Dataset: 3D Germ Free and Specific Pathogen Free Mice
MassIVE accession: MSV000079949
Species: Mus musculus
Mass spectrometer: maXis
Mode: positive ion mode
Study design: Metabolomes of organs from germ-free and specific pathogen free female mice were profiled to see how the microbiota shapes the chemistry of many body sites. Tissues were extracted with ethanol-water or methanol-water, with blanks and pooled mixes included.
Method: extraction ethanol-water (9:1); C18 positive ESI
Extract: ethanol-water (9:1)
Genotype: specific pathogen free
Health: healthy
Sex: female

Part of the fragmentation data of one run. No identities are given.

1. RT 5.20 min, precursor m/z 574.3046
m/z (Th) | Abundance
86.0617 | 13
86.1005 | 14
104.1057 | 14
105.0720 | 19
126.0582 | 11
184.0741 | 100
217.1598 | 13
235.1278 | 11
239.1255 | 12
282.1262 | 12
393.2179 | 11
422.1476 | 12
514.9127 | 13
560.3203 | 12

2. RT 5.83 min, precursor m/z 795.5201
m/z (Th) | Abundance
103.8508 | 11
184.0708 | 18
278.2229 | 13
285.2361 | 11
311.2759 | 14
406.2207 | 14
406.7497 | 12
409.2567 | 100
410.2608 | 56
411.2646 | 13
443.2043 | 12
574.7391 | 12
634.0338 | 11
776.4514 | 10

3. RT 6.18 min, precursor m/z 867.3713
m/z (Th) | Abundance
220.1046 | 6
239.1559 | 6
244.0470 | 7
327.0314 | 6
357.2028 | 7
419.2076 | 7
437.1870 | 10
453.1657 | 100
454.1693 | 31
454.2287 | 6
455.1698 | 17
455.2359 | 7
456.8032 | 6
486.1238 | 7

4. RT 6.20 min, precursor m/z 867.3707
m/z (Th) | Abundance
184.0755 | 7
437.1906 | 11
438.2017 | 4
453.1669 | 100
454.1711 | 25
455.1667 | 19
456.1711 | 5
457.2543 | 9

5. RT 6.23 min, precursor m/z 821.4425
m/z (Th) | Abundance
211.0111 | 7
331.2580 | 7
356.2904 | 8
402.1803 | 7
405.2144 | 7
407.2380 | 8
433.2614 | 7
437.1917 | 100
438.1984 | 23
439.1974 | 10
453.1679 | 14
539.1516 | 7
564.3075 | 9
596.1511 | 6

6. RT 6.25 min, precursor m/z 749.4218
m/z (Th) | Abundance
106.0623 | 10
117.9981 | 9
187.0827 | 8
337.2433 | 9
387.2077 | 11
398.2034 | 10
405.2394 | 9
407.2391 | 10
437.1901 | 100
438.1925 | 44
440.2264 | 9
506.2741 | 9
575.2916 | 9
582.3121 | 9

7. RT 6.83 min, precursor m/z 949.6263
m/z (Th) | Abundance
104.1065 | 9
184.0740 | 20
330.3144 | 6
342.3000 | 6
413.2339 | 6
478.3262 | 7
482.1742 | 6
496.3390 | 100
496.4174 | 7
496.4646 | 6
497.3434 | 29
518.3185 | 46
519.3203 | 8
520.2983 | 6

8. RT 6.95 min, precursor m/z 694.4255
m/z (Th) | Abundance
99.0420 | 6
109.0660 | 6
155.1052 | 7
184.0733 | 100
185.0753 | 9
186.0745 | 9
222.1084 | 7
314.3236 | 7
371.2089 | 8
415.2289 | 6
502.2877 | 6
504.3347 | 6
658.4002 | 13
692.4117 | 20

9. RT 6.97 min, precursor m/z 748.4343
m/z (Th) | Abundance
149.1382 | 6
184.0727 | 100
307.1582 | 5
381.2092 | 6
381.2467 | 6
391.2372 | 8
504.3619 | 6
516.2119 | 6
544.3320 | 11
544.3706 | 6
587.3746 | 5
603.5558 | 6
604.5338 | 6
748.4348 | 18

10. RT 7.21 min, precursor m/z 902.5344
m/z (Th) | Abundance
125.0022 | 6
184.0738 | 100
422.2775 | 6
478.3252 | 6
496.3336 | 6
627.5263 | 10
628.5272 | 6
866.4960 | 7
882.5198 | 7
884.5227 | 6
885.5269 | 6
898.4988 | 10
900.5215 | 9
902.5378 | 12

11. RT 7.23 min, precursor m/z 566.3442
m/z (Th) | Abundance
134.9053 | 12
138.1359 | 11
210.9733 | 12
230.0826 | 10
233.0105 | 10
242.2806 | 27
242.3076 | 11
299.1973 | 10
313.2714 | 100
393.2563 | 11
423.3120 | 28
424.3188 | 12
436.3588 | 11
505.2456 | 12

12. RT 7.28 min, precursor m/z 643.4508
m/z (Th) | Abundance
184.0717 | 12
227.2000 | 9
286.9878 | 10
317.2079 | 12
318.2090 | 11
341.2033 | 8
341.3020 | 10
345.2096 | 8
349.2331 | 100
350.2379 | 15
351.1845 | 10
351.2488 | 9
398.2270 | 11
561.3950 | 14

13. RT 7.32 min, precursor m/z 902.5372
m/z (Th) | Abundance
153.9785 | 8
175.1479 | 6
184.0729 | 100
185.0722 | 11
186.0159 | 7
297.1930 | 7
352.0333 | 7
389.2267 | 8
530.2390 | 6
885.5641 | 9
898.4955 | 8
899.5128 | 6
900.5228 | 7
902.5388 | 16

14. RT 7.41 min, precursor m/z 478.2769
m/z (Th) | Abundance
98.9866 | 7
109.1036 | 6
141.0741 | 6
163.0065 | 8
165.1607 | 11
173.0223 | 8
253.1606 | 7
277.1990 | 7
310.3128 | 27
341.3045 | 100
349.2635 | 7
422.2145 | 7
460.2632 | 8
478.2765 | 32

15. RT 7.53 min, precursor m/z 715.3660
m/z (Th) | Abundance
87.0472 | 7
169.1055 | 8
169.2011 | 7
171.0681 | 9
184.0737 | 73
189.0757 | 16
267.2693 | 17
341.3043 | 13
347.2201 | 7
455.3382 | 100
456.3398 | 33
457.3419 | 13
698.4329 | 8
702.4523 | 7

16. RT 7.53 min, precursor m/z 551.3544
m/z (Th) | Abundance
109.1014 | 13
155.0063 | 10
163.1463 | 12
184.0729 | 36
185.0757 | 10
186.0999 | 12
225.1317 | 10
229.0889 | 10
230.1763 | 11
244.1091 | 9
325.2795 | 10
332.1631 | 9
425.3019 | 10
551.3560 | 100

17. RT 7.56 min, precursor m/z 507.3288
m/z (Th) | Abundance
95.0883 | 8
98.9868 | 8
155.0708 | 8
189.0184 | 9
195.1008 | 9
211.7742 | 8
223.2151 | 8
298.2668 | 9
328.2334 | 10
336.3303 | 8
367.3231 | 11
368.3560 | 9
373.2462 | 9
507.3291 | 100

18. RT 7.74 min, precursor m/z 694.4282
m/z (Th) | Abundance
86.0976 | 12
146.1766 | 7
184.0737 | 100
184.1129 | 7
202.1006 | 7
319.2128 | 8
347.2168 | 7
377.2551 | 7
399.2457 | 13
439.3359 | 21
478.3112 | 7
512.3568 | 10
692.4044 | 9
692.4426 | 10

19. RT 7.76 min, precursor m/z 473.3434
m/z (Th) | Abundance
107.8713 | 8
152.1509 | 6
173.1329 | 6
177.1128 | 7
184.0711 | 9
185.0759 | 7
213.1934 | 7
225.0029 | 7
251.0445 | 6
273.1429 | 7
372.8367 | 6
373.9429 | 7
389.2258 | 7
473.3419 | 100

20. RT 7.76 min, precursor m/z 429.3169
m/z (Th) | Abundance
125.0030 | 5
154.0892 | 4
165.1094 | 4
184.0724 | 8
185.1300 | 4
186.0776 | 4
229.0433 | 4
276.2332 | 4
302.1717 | 4
324.3257 | 6
327.0774 | 4
327.9911 | 5
385.0526 | 4
429.3176 | 100

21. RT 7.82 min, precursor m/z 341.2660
m/z (Th) | Abundance
103.0523 | 18
111.0452 | 16
118.0868 | 16
119.0874 | 36
131.0854 | 30
143.0867 | 16
157.1005 | 38
159.1119 | 17
169.0669 | 16
189.1198 | 15
204.0728 | 18
291.2231 | 16
292.2689 | 17
341.2660 | 100

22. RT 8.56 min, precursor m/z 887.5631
m/z (Th) | Abundance
98.9889 | 10
184.0743 | 100
185.0776 | 17
196.1019 | 11
203.1791 | 9
341.3051 | 42
342.3100 | 24
361.2768 | 9
627.5363 | 88
628.5353 | 59
629.5450 | 29
630.5488 | 24
884.5216 | 16
885.5421 | 13

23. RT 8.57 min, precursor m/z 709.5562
m/z (Th) | Abundance
184.0736 | 44
349.2158 | 10
351.2510 | 32
352.2559 | 9
353.2673 | 100
354.2709 | 26
355.2740 | 13
379.2827 | 58
379.3271 | 8
380.2953 | 19
381.2864 | 8
527.3876 | 8
572.4028 | 8
707.3851 | 9

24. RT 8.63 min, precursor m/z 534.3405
m/z (Th) | Abundance
127.0780 | 5
221.1128 | 5
309.2909 | 6
335.2110 | 7
369.2046 | 6
422.2149 | 31
423.2186 | 11
424.2191 | 6
425.5197 | 6
443.4099 | 6
463.2629 | 5
478.2762 | 7
483.7037 | 6
534.3391 | 100

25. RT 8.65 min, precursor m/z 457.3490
m/z (Th) | Abundance
95.0865 | 4
124.8892 | 5
133.0397 | 4
133.0695 | 5
137.0914 | 4
143.9815 | 4
160.0486 | 4
251.1253 | 4
265.1768 | 4
295.1169 | 4
319.6720 | 5
441.3612 | 4
454.2835 | 4
457.3482 | 100

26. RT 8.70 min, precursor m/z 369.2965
m/z (Th) | Abundance
96.0793 | 10
97.0658 | 10
99.0459 | 10
106.0869 | 10
109.0680 | 11
109.1041 | 13
237.0821 | 10
246.1348 | 10
260.1276 | 11
324.3267 | 15
325.3293 | 9
327.2252 | 16
354.3266 | 9
369.2956 | 100

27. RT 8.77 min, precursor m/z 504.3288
m/z (Th) | Abundance
153.0944 | 13
181.1236 | 11
184.0737 | 17
190.1268 | 10
197.0822 | 18
236.1265 | 18
236.1600 | 9
238.1335 | 12
332.1841 | 11
392.2022 | 22
444.3016 | 9
445.3131 | 9
502.3195 | 10
504.3275 | 100

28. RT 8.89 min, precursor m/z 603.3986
m/z (Th) | Abundance
129.0552 | 16
135.1227 | 14
144.1126 | 15
325.2155 | 28
333.1640 | 14
338.2155 | 15
361.2079 | 18
409.2690 | 35
437.3236 | 22
491.2766 | 29
521.4022 | 27
543.3769 | 30
544.3895 | 16
603.3965 | 100

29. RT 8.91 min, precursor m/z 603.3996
m/z (Th) | Abundance
223.1472 | 17
269.1965 | 12
325.2128 | 12
329.2540 | 11
353.2034 | 17
389.2063 | 11
409.2682 | 18
491.2806 | 13
521.3945 | 16
543.3777 | 12
544.3844 | 20
562.8978 | 11
601.3572 | 11
603.3997 | 100

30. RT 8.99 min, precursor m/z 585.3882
m/z (Th) | Abundance
155.1156 | 13
181.1255 | 13
260.1216 | 13
278.1400 | 12
278.1805 | 13
282.1412 | 14
283.2643 | 24
317.1876 | 27
421.2573 | 100
421.3282 | 14
422.2585 | 22
439.3344 | 14
525.3594 | 21
585.3901 | 38

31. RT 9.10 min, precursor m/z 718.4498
m/z (Th) | Abundance
177.1137 | 10
184.0750 | 61
184.1099 | 11
288.1642 | 10
546.3036 | 11
577.5153 | 23
606.3229 | 17
656.4214 | 11
658.4268 | 23
659.4330 | 26
715.4485 | 21
715.5688 | 11
716.4451 | 24
718.4499 | 100

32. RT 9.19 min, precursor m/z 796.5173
m/z (Th) | Abundance
184.0736 | 100
185.0786 | 18
597.4524 | 7
637.4805 | 12
653.4739 | 6
655.4868 | 7
680.4477 | 7
735.4136 | 7
735.4694 | 7
735.5066 | 6
760.4860 | 8
780.5621 | 6
794.5621 | 11
796.5167 | 10

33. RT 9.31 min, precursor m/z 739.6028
m/z (Th) | Abundance
124.9979 | 17
157.8105 | 13
164.9182 | 13
184.0732 | 72
185.0762 | 30
293.2141 | 14
381.2970 | 100
385.2952 | 14
601.5195 | 16
603.5369 | 29
735.5822 | 18
736.5664 | 22
737.4445 | 18
737.5859 | 19

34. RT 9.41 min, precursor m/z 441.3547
m/z (Th) | Abundance
85.0412 | 11
86.9361 | 16
123.1184 | 13
125.0003 | 11
152.1122 | 10
167.0399 | 12
184.0746 | 13
209.1328 | 11
279.1291 | 11
306.1769 | 11
328.1902 | 28
375.3639 | 11
438.5093 | 17
441.3544 | 100

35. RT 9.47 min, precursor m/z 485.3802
m/z (Th) | Abundance
133.0672 | 14
133.0993 | 14
137.0939 | 10
183.0673 | 12
183.1265 | 13
189.0076 | 11
201.1105 | 10
271.2155 | 12
341.3081 | 12
423.2388 | 10
441.3195 | 11
461.3737 | 10
483.4196 | 9
485.3798 | 100

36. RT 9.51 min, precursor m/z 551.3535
m/z (Th) | Abundance
138.0638 | 21
149.0606 | 16
167.0705 | 22
169.0524 | 16
183.0655 | 32
196.0626 | 16
225.0769 | 33
227.0926 | 58
379.2027 | 15
437.2126 | 23
489.3182 | 38
491.3371 | 23
549.3389 | 100
551.3494 | 81

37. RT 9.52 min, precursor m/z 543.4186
m/z (Th) | Abundance
108.8420 | 20
111.0409 | 19
155.0782 | 21
166.1280 | 18
183.0663 | 38
185.0775 | 19
199.0802 | 21
225.0778 | 20
258.1302 | 25
370.2581 | 61
482.3881 | 24
499.3657 | 19
540.4047 | 21
543.4174 | 100

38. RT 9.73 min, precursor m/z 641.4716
m/z (Th) | Abundance
207.1387 | 11
234.1484 | 56
241.1085 | 10
260.1305 | 14
262.1429 | 39
278.1366 | 10
280.1541 | 100
281.1564 | 22
322.1596 | 11
472.2611 | 10
477.3187 | 27
534.3050 | 12
584.3851 | 11
639.4363 | 12

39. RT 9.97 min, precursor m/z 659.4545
m/z (Th) | Abundance
267.1220 | 24
292.1551 | 35
293.1549 | 26
310.1639 | 19
313.1794 | 26
413.2749 | 20
486.2859 | 23
547.3364 | 29
577.4559 | 29
598.3964 | 36
599.4332 | 41
600.4418 | 23
657.3635 | 23
659.4551 | 100

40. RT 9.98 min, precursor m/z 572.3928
m/z (Th) | Abundance
177.0880 | 16
202.1210 | 23
239.0505 | 16
248.1260 | 19
266.1376 | 33
267.1407 | 23
348.1415 | 16
400.2485 | 48
460.2608 | 40
461.2664 | 20
512.3765 | 17
513.3674 | 23
569.4304 | 18
572.3900 | 100

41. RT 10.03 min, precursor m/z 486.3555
m/z (Th) | Abundance
123.0807 | 11
125.0957 | 12
135.1148 | 12
148.0840 | 9
151.1109 | 12
167.0772 | 10
177.1617 | 13
244.0957 | 11
262.1069 | 15
374.2274 | 28
439.2750 | 9
441.3606 | 10
483.3414 | 12
486.3518 | 100

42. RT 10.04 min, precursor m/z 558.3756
m/z (Th) | Abundance
140.0750 | 48
177.0497 | 50
203.0430 | 49
212.0142 | 88
239.1005 | 56
241.0663 | 72
251.1232 | 82
311.2892 | 53
388.2311 | 50
402.0208 | 52
447.2476 | 100
518.9886 | 56
555.4038 | 67
558.3772 | 88

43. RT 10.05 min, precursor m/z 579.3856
m/z (Th) | Abundance
124.0883 | 8
236.1312 | 5
281.1691 | 6
282.3213 | 7
284.3034 | 5
289.1841 | 5
299.2261 | 5
321.2010 | 5
371.1733 | 6
465.2413 | 7
467.2623 | 7
492.5506 | 7
577.3670 | 17
579.3853 | 100

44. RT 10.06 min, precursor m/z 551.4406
m/z (Th) | Abundance
179.1156 | 60
197.1243 | 53
225.1217 | 100
243.1364 | 79
244.1263 | 28
309.2508 | 36
327.2037 | 29
337.2486 | 40
355.2567 | 56
356.2601 | 27
467.3784 | 36
468.3843 | 39
504.4062 | 34
551.4482 | 41

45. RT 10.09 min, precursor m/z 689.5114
m/z (Th) | Abundance
111.1162 | 7
150.0182 | 8
151.1497 | 7
153.0795 | 7
217.1184 | 7
326.2014 | 7
347.0050 | 7
450.2808 | 8
498.3422 | 13
610.4713 | 8
611.4761 | 10
632.4419 | 14
633.4559 | 8
689.5159 | 100

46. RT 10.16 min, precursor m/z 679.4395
m/z (Th) | Abundance
223.1463 | 25
239.0912 | 40
255.0916 | 18
313.1698 | 22
353.2037 | 22
381.2730 | 24
423.2876 | 25
465.3282 | 22
477.3210 | 32
577.4500 | 39
619.4275 | 21
677.4150 | 85
677.4799 | 27
679.4385 | 100

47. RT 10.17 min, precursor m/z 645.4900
m/z (Th) | Abundance
87.0472 | 15
108.0843 | 17
133.0927 | 17
169.1675 | 14
189.1603 | 16
228.1361 | 13
298.2219 | 13
348.1947 | 15
387.2134 | 17
388.2519 | 14
389.3011 | 15
580.5005 | 15
643.4664 | 18
645.4894 | 100

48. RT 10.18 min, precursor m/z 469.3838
m/z (Th) | Abundance
90.0946 | 7
123.1160 | 7
125.0779 | 7
133.1037 | 6
160.0760 | 6
167.1800 | 7
283.1851 | 8
323.2856 | 7
363.9175 | 7
371.1581 | 7
448.2486 | 7
467.2970 | 8
467.3958 | 6
469.3827 | 100

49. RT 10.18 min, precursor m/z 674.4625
m/z (Th) | Abundance
156.1046 | 18
237.0755 | 22
239.0927 | 70
288.1676 | 18
313.1655 | 31
329.1953 | 17
351.1796 | 18
373.1714 | 17
562.3333 | 21
614.4437 | 19
671.4915 | 22
672.4325 | 38
672.4864 | 34
674.4579 | 100

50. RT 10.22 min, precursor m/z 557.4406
m/z (Th) | Abundance
145.1052 | 3
159.0924 | 3
221.0444 | 3
253.0956 | 3
317.0237 | 3
371.1484 | 4
382.2207 | 2
510.4808 | 3
554.8678 | 3
555.3114 | 4
555.3641 | 3
555.5579 | 2
555.8750 | 4
557.4396 | 100

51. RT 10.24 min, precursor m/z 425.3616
m/z (Th) | Abundance
85.0635 | 3
113.0592 | 3
124.0894 | 4
133.1020 | 3
145.1028 | 3
165.1667 | 3
166.1389 | 3
190.0097 | 3
223.0586 | 4
280.1272 | 3
367.3477 | 4
378.2166 | 3
418.2697 | 3
425.3616 | 100

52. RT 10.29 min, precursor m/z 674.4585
m/z (Th) | Abundance
224.1059 | 20
225.9137 | 16
266.1362 | 19
294.1330 | 29
335.2185 | 48
353.1641 | 16
391.2810 | 28
392.2926 | 15
421.2551 | 39
502.3219 | 19
671.4865 | 21
672.4418 | 16
672.4781 | 18
674.4619 | 100

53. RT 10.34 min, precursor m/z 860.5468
m/z (Th) | Abundance
183.9854 | 9
184.0736 | 13
185.0898 | 8
332.1305 | 8
415.1699 | 14
452.2474 | 8
516.3429 | 9
527.2937 | 15
581.2242 | 8
840.5806 | 8
857.5502 | 11
858.5452 | 10
859.0076 | 8
860.5500 | 100

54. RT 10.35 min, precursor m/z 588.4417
m/z (Th) | Abundance
167.0682 | 11
177.0895 | 100
178.0933 | 16
193.1196 | 43
211.0614 | 24
213.0772 | 27
223.0970 | 10
281.1701 | 17
309.1991 | 19
335.2223 | 13
337.2347 | 21
469.3528 | 11
479.2595 | 20
531.3719 | 14

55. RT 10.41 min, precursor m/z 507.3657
m/z (Th) | Abundance
66.9773 | 12
140.0706 | 11
186.0868 | 12
191.1151 | 12
235.1677 | 12
283.1156 | 12
349.2350 | 13
351.2252 | 14
352.2952 | 16
445.2918 | 14
459.3696 | 14
504.2827 | 13
505.3462 | 30
507.3666 | 100

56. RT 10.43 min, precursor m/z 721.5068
m/z (Th) | Abundance
101.9436 | 14
111.1207 | 12
117.0900 | 19
161.0613 | 13
184.0738 | 20
184.0990 | 13
551.3283 | 34
552.3309 | 16
607.3937 | 36
619.4741 | 15
663.4578 | 32
685.4361 | 100
718.4516 | 13
719.5986 | 14

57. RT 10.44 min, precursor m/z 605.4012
m/z (Th) | Abundance
199.1058 | 14
225.0728 | 35
226.0798 | 16
227.0949 | 21
381.1503 | 20
481.4509 | 15
490.3138 | 25
493.2787 | 29
520.5851 | 18
545.3874 | 19
546.3723 | 22
602.4362 | 62
603.4387 | 56
605.4030 | 100

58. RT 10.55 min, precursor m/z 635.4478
m/z (Th) | Abundance
89.0579 | 12
129.0708 | 11
250.2520 | 14
264.2661 | 31
264.2997 | 11
273.1859 | 11
282.2780 | 13
354.3678 | 16
411.1984 | 16
505.3179 | 12
521.3063 | 33
523.3178 | 18
633.4269 | 68
635.4448 | 100

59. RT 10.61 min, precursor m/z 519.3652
m/z (Th) | Abundance
88.8667 | 11
127.0800 | 13
191.1091 | 11
295.1386 | 11
345.2336 | 12
407.2390 | 41
407.3178 | 10
408.2317 | 16
461.3901 | 13
473.4014 | 11
483.3865 | 10
517.3519 | 10
517.4158 | 21
519.3641 | 100

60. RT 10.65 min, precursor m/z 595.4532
m/z (Th) | Abundance
163.0008 | 15
192.1350 | 15
215.0999 | 29
216.1051 | 14
237.1073 | 14
244.8133 | 14
256.1772 | 16
277.1420 | 14
282.1210 | 14
283.3135 | 15
310.3036 | 32
464.5229 | 17
538.5805 | 14
595.4505 | 100
